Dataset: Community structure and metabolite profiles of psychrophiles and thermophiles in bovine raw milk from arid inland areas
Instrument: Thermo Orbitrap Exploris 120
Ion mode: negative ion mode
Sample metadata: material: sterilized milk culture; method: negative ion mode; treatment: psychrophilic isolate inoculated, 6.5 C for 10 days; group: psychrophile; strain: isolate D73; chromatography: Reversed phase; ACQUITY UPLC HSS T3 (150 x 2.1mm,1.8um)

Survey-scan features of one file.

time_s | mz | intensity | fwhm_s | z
304 | 241.033 | 1.8e4 | 42 | -
305 | 277.145 | 1.9e5 | 3 | 1
305 | 425.197 | 8.7e4 | 2 | 1
305 | 263.166 | 7.8e4 | 2 | 1
305 | 657.151 | 3.4e4 | 3 | -
305 | 377.070 | 1.8e4 | 2 | -
305 | 709.058 | 1.7e4 | 2 | -
305 | 609.134 | 5.6e4 | 2 | 1
305 | 114.934 | 1.2e5 | 10 | -
305 | 415.854 | 4.4e4 | 2 | -
305 | 413.857 | 3.4e4 | 2 | -
305 | 417.851 | 2.2e4 | 2 | -
305 | 431.338 | 1.7e4 | 2 | -
305 | 193.911 | 1.6e4 | 36 | -
306 | 877.373 | 5.5e4 | 2 | 1
306 | 114.020 | 1.4e4 | 22 | -
306 | 437.197 | 9.7e4 | 3 | 1
306 | 288.067 | 2.8e4 | 1 | -
306 | 208.055 | 1.3e4 | 28 | -
306 | 263.178 | 1.3e4 | 2 | -
307 | 399.051 | 8.7e4 | 2 | 1
307 | 194.897 | 1.9e4 | 5 | -
307 | 450.995 | 1.2e4 | 2 | -
307 | 263.133 | 6.2e4 | 2 | -
307 | 347.990 | 3.5e4 | 2 | -
307 | 571.114 | 6.1e4 | 2 | 1
307 | 671.040 | 3.8e4 | 3 | 1
307 | 843.159 | 3.6e4 | 2 | -
307 | 634.110 | 2.5e4 | 2 | -
307 | 549.084 | 1.9e4 | 4 | -
307 | 478.959 | 1.7e4 | 6 | -
307 | 278.221 | 1.6e4 | 9 | -
307 | 183.989 | 1.5e4 | 24 | -
307 | 173.958 | 1.4e4 | 5 | -
307 | 391.252 | 1.3e4 | 2 | -
307 | 373.007 | 1.2e4 | 2 | -
307 | 779.147 | 2.0e4 | 6 | -
307 | 497.029 | 1.4e4 | 22 | -
307 | 214.833 | 1.4e4 | 13 | -
308 | 338.795 | 1.8e4 | 23 | -
308 | 277.181 | 1.6e4 | 2 | -
308 | 231.005 | 1.2e4 | 11 | -
308 | 348.900 | 1.2e4 | 3 | -
308 | 130.051 | 1.8e4 | 13 | -
308 | 114.056 | 1.6e4 | 27 | -
308 | 339.163 | 1.4e4 | 2 | -
308 | 283.138 | 4.1e4 | 4 | -
308 | 623.404 | 1.7e4 | 4 | -
308 | 284.268 | 1.5e4 | 19 | -
308 | 281.003 | 1.3e4 | 2 | -
308 | 198.005 | 1.2e4 | 42 | -
309 | 333.208 | 3.4e4 | 3 | -
309 | 295.138 | 1.5e4 | 7 | -
309 | 350.968 | 1.2e4 | 8 | -
309 | 195.139 | 1.6e5 | 3 | 1
309 | 259.167 | 4.7e4 | 3 | -
309 | 168.140 | 1.9e4 | 3 | -
309 | 325.202 | 1.4e4 | 2 | -
309 | 199.098 | 1.2e4 | 5 | -
309 | 317.140 | 5.8e4 | 2 | -
309 | 341.179 | 3.9e4 | 3 | 1
309 | 227.165 | 1.7e4 | 3 | -
309 | 545.313 | 1.6e4 | 1 | -
309 | 190.860 | 1.4e4 | 3 | -
309 | 554.998 | 2.9e4 | 25 | 1
309 | 191.947 | 1.3e4 | 5 | -
310 | 371.056 | 3.2e4 | 2 | -
310 | 458.025 | 1.3e4 | 3 | -
310 | 394.017 | 1.2e4 | 5 | -
310 | 118.927 | 8.1e4 | 5 | -
310 | 311.223 | 7.9e4 | 17 | -
310 | 427.047 | 4.2e4 | 2 | -
310 | 311.133 | 2.4e4 | 2 | -
310 | 256.076 | 1.4e4 | 4 | -
310 | 604.336 | 4.0e4 | 3 | 1
310 | 579.167 | 1.8e4 | 4 | -
310 | 223.029 | 1.7e4 | 4 | -
310 | 387.970 | 1.7e4 | 18 | -
310 | 180.030 | 1.5e4 | 4 | -
310 | 275.054 | 1.4e4 | 3 | -
310 | 677.269 | 1.3e4 | 2 | -
310 | 179.035 | 1.2e4 | 5 | -
311 | 425.197 | 5.3e4 | 3 | 1
311 | 558.331 | 4.7e4 | 3 | 1
311 | 594.308 | 2.6e4 | 2 | -
311 | 212.057 | 1.9e4 | 3 | -
311 | 435.182 | 7.8e4 | 3 | 1
311 | 377.086 | 2.3e4 | 18 | -
311 | 327.091 | 2.1e4 | 2 | -
311 | 676.266 | 1.7e4 | 2 | -
311 | 647.229 | 1.6e4 | 2 | -
311 | 721.164 | 3.9e4 | 3 | -
311 | 821.089 | 1.5e4 | 2 | -
311 | 460.271 | 1.4e4 | 8 | -
311 | 112.041 | 1.4e4 | 3 | -
311 | 361.205 | 1.2e4 | 1 | -
312 | 673.147 | 5.9e4 | 2 | 1
312 | 374.255 | 2.6e4 | 3 | -
312 | 773.070 | 2.2e4 | 2 | -
312 | 170.018 | 1.8e4 | 13 | -
